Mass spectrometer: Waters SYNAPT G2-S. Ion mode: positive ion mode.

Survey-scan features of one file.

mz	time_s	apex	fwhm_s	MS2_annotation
156.0423	43	4.4e4	18
143.0318	43	2.0e4	14
140.0685	43	1.9e4	21
281.0948	43	1.6e4	21
365.1048	47	1.2e6	13
381.0785	47	1.2e6	21
380.0942	47	4.8e5	18
364.1202	47	2.7e5	18
246.1808	52	1.1e5	18
704.1971	52	3.2e4	14
386.0249	52	2.8e4	18
542.1458	52	2.3e4	18
162.1127	60	1.4e5	16
258.1097	60	1.2e5	16	C8H21NO6P+
184.0733	60	4.5e4	16
118.0865	60	2.8e4	21
527.1562	64	5.9e5	17
689.2079	64	3.5e5	17
705.1820	64	2.8e5	26
186.1059	64	1.0e5	17
230.0955	64	5.6e4	17
588.1879	64	4.3e4	17
707.1839	64	3.3e4	21
250.0930	64	2.0e4	38
144.1020	64	2.0e4	17
127.0330	64	1.8e4	17
130.0502	64	1.6e4	21
348.0693	68	4.3e5	25
136.0621	68	1.7e5	25	C5H6N5+
402.1250	68	1.6e4	16
137.0462	76	2.8e5	26
370.0508	76	4.3e4	29
404.1730	76	2.5e4	12
371.1117	76	2.2e4	12
152.0568	76	1.9e4	29
120.0812	81	2.8e5	26	C8H10N+
103.0547	81	3.5e4	26
267.1446	81	2.6e4	17
166.0862	81	1.7e4	26
136.0759	81	1.6e4	29
153.0409	90	4.1e4	21
123.0557	97	4.7e5	21
267.0573	97	8.7e4	29
261.1440	106	8.2e4	26	C11H21N2O5+
248.1489	106	5.6e4	29
657.1198	106	4.3e4	42
673.0882	106	2.3e4	38
240.1019	106	2.2e4	26
306.1539	106	1.8e4	26
689.0561	106	1.6e4	42
679.1010	106	1.6e4	47
651.1103	111	1.9e5	34
667.0743	111	3.8e4	34
506.0963	111	3.2e4	34
359.2026	114	3.4e4	26
613.1566	119	1.6e6	34
635.1385	119	7.5e5	34
484.1149	119	3.1e5	34
355.0730	119	2.6e5	34
130.0503	119	1.6e5	29
538.1249	119	6.7e4	34	C18H28N5O10S2+
409.0830	119	6.3e4	34
267.1446	119	4.8e4	16
231.0431	119	4.3e4	34
666.0682	119	3.6e4	34
595.1461	119	3.2e4	34
269.5664	119	2.5e4	29
243.0430	119	2.4e4	29
235.0202	119	1.5e4	34
307.0823	123	2.1e5	29
308.0874	123	7.9e4	29
298.5691	123	6.2e4	29
275.5663	123	6.0e4	29
257.0763	123	2.2e4	34
242.5614	123	2.0e4	29
326.0553	123	2.0e4	38
775.2084	131	4.0e4	36
797.1894	131	2.1e4	33
379.1028	144	2.9e4	33
370.0976	144	1.7e4	33
385.1276	148	2.0e5	16	C14H21N6O5S+
136.0622	148	1.6e5	16
407.1095	148	1.2e5	16
250.0741	148	4.0e4	16
276.1435	148	3.9e4	50
134.0275	148	2.3e4	16
429.0914	148	2.3e4	16
170.0652	148	2.2e4	16
284.0808	148	1.9e4	12
160.0759	164	2.9e4	17
313.0511	164	2.8e4	29
291.0693	169	9.7e5	26
137.0464	169	9.1e5	26
559.1484	169	6.2e5	17	C20H24N8NaO10+
159.0281	169	2.5e5	26
307.0431	169	1.7e5	26
654.1826	169	2.6e4	22
269.0872	169	2.4e4	22
119.0357	169	2.4e4	26
422.0998	169	2.1e4	17
110.0353	169	1.8e4	26
152.0569	173	4.2e4	21
306.0799	173	2.4e4	21
588.1075	181	2.9e4	17
348.0695	181	1.7e4	17
262.1642	181	1.6e4	21
293.0735	185	2.9e4	16
367.1486	185	2.0e4	16
365.1043	185	1.7e4	67
453.1211	190	3.6e5	17	C16H22N4NaO10+
166.0864	190	2.9e4	21
120.0812	193	6.0e5	21
103.0546	193	6.8e4	21
210.0501	193	4.0e4	21
250.0932	198	3.8e5	17	C10H12N5O3+
136.0622	198	1.8e5	17	C5H6N5+
153.0410	198	1.4e5	22
417.2442	198	3.3e4	29
464.0797	202	2.7e4	16	2-[[9-[(2S,3S,4R,5R)-3,4-dihydroxy-5-(phosphonooxymethyl)oxolan-2-yl]purin-6-yl]amino]butanedioic acid, C14H18N5O11P [M+H]+
188.0707	207	3.4e5	21
146.0604	207	1.8e5	21
144.0810	207	5.1e4	21
118.0655	207	4.4e4	21
170.0602	207	2.4e4	21
401.2130	207	2.1e4	21
249.0607	211	2.7e4	21
227.0789	211	2.2e4	21
240.1016	214	4.5e4	16
404.1602	219	1.6e5	17
382.1785	219	5.2e4	14
459.1460	219	4.7e4	17
588.1880	219	4.3e4	17
294.5979	219	4.0e4	17
310.1278	219	3.6e4	17
420.1339	219	2.9e4	14
338.1887	219	2.9e4	14
130.0502	219	2.0e4	33
286.0846	219	1.8e4	17
250.0932	240	1.0e6	17
136.0621	240	4.4e5	17
550.1251	244	2.0e4	24
404.1602	249	1.4e5	14
382.1785	249	4.4e4	14
242.0997	249	4.2e4	12
338.1887	249	2.6e4	14
420.1341	249	2.1e4	14
220.1178	249	1.6e4	12
173.1286	252	3.1e4	17
297.1437	252	1.9e4	17
232.1541	252	1.9e4	21
368.0934	257	1.9e5	14
390.0751	257	1.2e5	14
239.0516	257	6.8e4	14
191.0486	257	4.8e4	14
252.0728	257	2.1e4	17
293.0618	257	1.8e4	14
412.0566	257	1.6e4	17
434.0386	257	1.5e4	17
188.0708	266	4.8e5	16
146.0605	266	2.5e5	16	C9H8NO+
144.0809	266	7.6e4	16
118.0655	266	6.7e4	16
786.1608	266	5.4e4	55
808.1422	266	4.4e4	51
249.0607	266	3.5e4	16
170.0602	266	3.2e4	16
227.0788	266	3.1e4	16
612.2959	266	2.7e4	16
207.1127	266	1.8e4	16
664.1691	269	3.6e5	17
686.1505	269	1.3e5	17
708.1318	269	2.7e4	17
702.1166	269	2.6e4	17
437.1509	269	2.4e4	17
718.0861	269	1.9e4	17
351.5618	269	1.9e4	12
717.0795	269	1.8e4	17
283.6005	269	1.7e4	17
566.1925	269	1.6e4	30
439.0997	273	3.4e4	63
348.0694	278	3.3e4	73
593.0578	282	1.8e4	14
615.3466	282	1.7e4	17
497.1137	287	3.0e4	21
508.1040	287	2.2e4	21
428.0351	287	1.4e4	26
675.7731	290	3.7e4	17
664.7821	290	3.3e4	17
207.1126	299	5.3e4	17
229.1543	299	1.8e4	21
304.1747	303	6.9e4	17
136.0621	317	2.8e5	17	C5H6N5+
298.0962	317	2.6e5	17
320.0779	317	6.4e4	17
305.1579	320	4.0e4	21
622.3220	325	2.2e4	16
622.0704	325	1.6e4	25
480.7748	333	1.5e4	21
246.1697	341	2.0e4	22
305.1569	346	9.8e4	17
348.0695	350	5.4e4	26
136.0621	350	3.1e4	26
786.1607	355	7.3e4	30
439.0997	355	5.5e4	26	C17H20N4O8P+
808.1418	355	4.5e4	30
308.2170	359	2.2e4	25
255.0646	367	2.0e4	21
435.2045	367	1.9e4	21
431.0956	367	1.9e4	21
457.1102	371	1.8e4	17
349.1823	385	4.2e4	12
327.2008	385	4.1e4	12
285.0975	385	1.8e4	68
377.1443	415	1.8e5	12	C17H21N4O6+
399.1261	415	1.0e5	12
365.2746	415	2.2e4	16
129.1389	418	4.1e4	21
203.2229	418	3.1e4	21
777.8781	418	2.9e4	34
777.6280	418	1.9e4	34
371.2260	422	1.9e5	12
428.1875	422	2.6e4	12
112.1124	422	1.8e4	21
593.3078	427	1.5e4	17
255.0646	431	2.6e4	18
758.9677	440	6.5e4	25
758.7671	440	6.1e4	25
759.1676	440	4.7e4	34
758.5660	440	3.2e4	25
759.3671	440	2.7e4	42
234.1484	440	2.2e4	25	C14H20NO2+
519.1130	445	1.5e5	16
437.2340	448	4.8e4	13
660.7682	457	2.3e5	18
660.9114	457	2.0e5	18
660.6251	457	1.8e5	14
679.0620	457	1.7e5	14
679.2054	457	1.6e5	14
661.0546	457	1.5e5	14
678.9188	457	1.3e5	14
770.7281	457	1.2e5	18
679.3483	457	1.1e5	14
770.5608	457	9.2e4	14
661.1974	457	9.0e4	26
578.2978	457	8.6e4	18
792.0711	457	8.3e4	14
709.9290	457	8.3e4	14
578.4236	457	8.3e4	14
710.0730	457	7.4e4	14
594.3049	457	7.3e4	14
771.0615	457	7.1e4	14
578.1727	457	7.0e4	14
679.4920	457	6.9e4	14
791.9041	457	6.4e4	14
710.2161	457	6.3e4	14
578.5486	457	6.1e4	14
709.7865	457	6.0e4	14
661.3400	457	5.7e4	18
594.4307	457	5.5e4	14
792.4047	457	5.4e4	14
678.7759	457	5.2e4	14
594.1800	457	5.0e4	14
594.5555	457	4.1e4	14
770.3939	457	3.9e4	18
710.3585	457	3.7e4	14
679.6354	457	3.5e4	14
828.4160	457	3.1e4	14
827.9170	457	2.9e4	21
671.0598	457	2.7e4	14
578.0475	457	2.6e4	14
621.3158	457	2.6e4	30
791.7367	457	2.5e4	14
546.6196	457	2.4e4	14
709.6433	457	2.3e4	14
642.3319	457	2.3e4	14
546.7880	457	2.2e4	14
658.8340	457	2.2e4	25
478.2331	457	2.2e4	13
621.4409	457	2.2e4	18
710.5007	457	2.0e4	14
792.7389	457	2.0e4	14
671.2029	457	2.0e4	18
661.4836	457	2.0e4	14
594.8043	457	1.8e4	14
621.1896	457	1.5e4	18
236.1254	470	8.0e4	12
565.5999	470	3.2e4	18
622.3210	470	2.0e4	14
260.1851	500	2.2e4	12
316.2105	505	1.5e4	16
447.0904	517	3.0e4	17
271.0593	517	3.0e4	17
276.1569	517	2.9e4	12
666.3294	521	1.7e4	12
779.3858	526	1.5e4	17
777.8790	529	4.6e4	17
234.1485	534	3.7e4	25
758.9663	542	7.7e4	16
758.7666	542	6.5e4	16
759.1673	542	6.2e4	16
759.3678	542	4.1e4	25
758.5667	542	3.4e4	12
609.3092	559	1.9e4	21
411.1975	568	1.6e5	16
205.0794	568	2.7e4	21	C11H13N2S+
549.2650	568	1.5e4	16
828.0817	572	1.5e4	22
679.3498	577	1.1e5	13
770.7282	577	1.1e5	27
770.8964	577	9.5e4	27
791.9048	577	5.6e4	18
661.3431	577	5.2e4	22
770.3956	577	3.9e4	18
709.9309	577	3.7e4	13
642.3333	577	2.1e4	13
659.3338	577	1.8e4	30
835.2560	586	4.7e4	22
835.2003	586	4.5e4	14
835.3075	586	4.2e4	22
835.0978	586	3.2e4	31
835.0411	586	2.3e4	22
793.3896	586	1.7e4	27
835.3588	590	4.3e4	22
839.4522	595	7.1e4	22
799.5249	595	6.9e4	13
839.3503	595	6.4e4	17
799.5730	595	6.3e4	22
799.4298	595	5.9e4	17
839.4024	595	5.9e4	17
763.0926	595	4.9e4	18
839.2507	595	4.4e4	22
763.4114	595	4.1e4	17
832.4017	595	3.4e4	27
756.1298	595	2.9e4	22
755.8730	595	2.2e4	22
763.5498	595	1.7e4	22
800.3921	595	1.6e4	40
808.7958	599	7.1e4	22
808.8436	599	6.0e4	13
496.2699	612	1.3e5	18	C26H42NO6S+
480.2762	621	6.3e6	22
462.2656	621	4.9e6	18
337.2517	621	8.7e5	18
538.2782	621	8.2e5	22
126.0222	621	1.9e5	18
450.2653	621	1.7e5	18
476.2445	621	7.1e4	18
494.2548	621	5.3e4	18
448.2495	626	6.1e4	17
299.1380	626	2.1e4	17
496.2703	630	3.9e6	13
478.2599	630	2.1e6	13
536.2623	630	1.2e6	22
460.2496	630	1.1e6	18
335.2355	630	4.1e5	13
353.2460	630	2.5e5	13
518.2520	630	1.7e5	22
371.2564	630	8.8e4	27
317.2249	630	7.3e4	13
378.1715	630	2.3e4	18
307.2407	630	2.1e4	22
593.3296	634	4.1e5	17
462.2663	643	8.3e6	23
337.2516	643	1.9e6	18
319.2410	643	6.3e5	18
209.1320	643	3.0e5	18
227.1426	643	1.2e5	18
179.0851	643	8.8e4	18
165.0698	643	8.6e4	18
141.0700	643	6.4e4	18
462.5660	643	6.1e4	26
152.0620	643	5.9e4	18
183.1165	643	5.8e4	18
178.0775	643	5.7e4	18
128.0621	643	5.4e4	18
153.0694	643	4.5e4	18
211.1474	643	4.5e4	18
293.2252	643	4.3e4	18
199.1477	643	4.2e4	18
352.1561	643	4.1e4	18
155.0854	643	4.1e4	18
295.2047	643	3.8e4	18
225.1633	643	3.8e4	18
354.1718	643	3.7e4	18
223.1474	643	3.5e4	18
169.1009	643	3.5e4	18
420.2185	643	3.5e4	23
213.1632	643	3.2e4	23
157.1009	643	3.1e4	18
368.1872	643	3.1e4	18
463.3038	643	3.1e4	31
366.1715	643	3.1e4	22
194.1083	643	3.0e4	22
142.0770	643	2.9e4	18
241.1580	643	2.8e4	18
181.1009	643	2.8e4	18
193.1008	643	2.7e4	18
167.0852	643	2.7e4	18
227.1788	643	2.7e4	23
185.1321	643	2.5e4	18
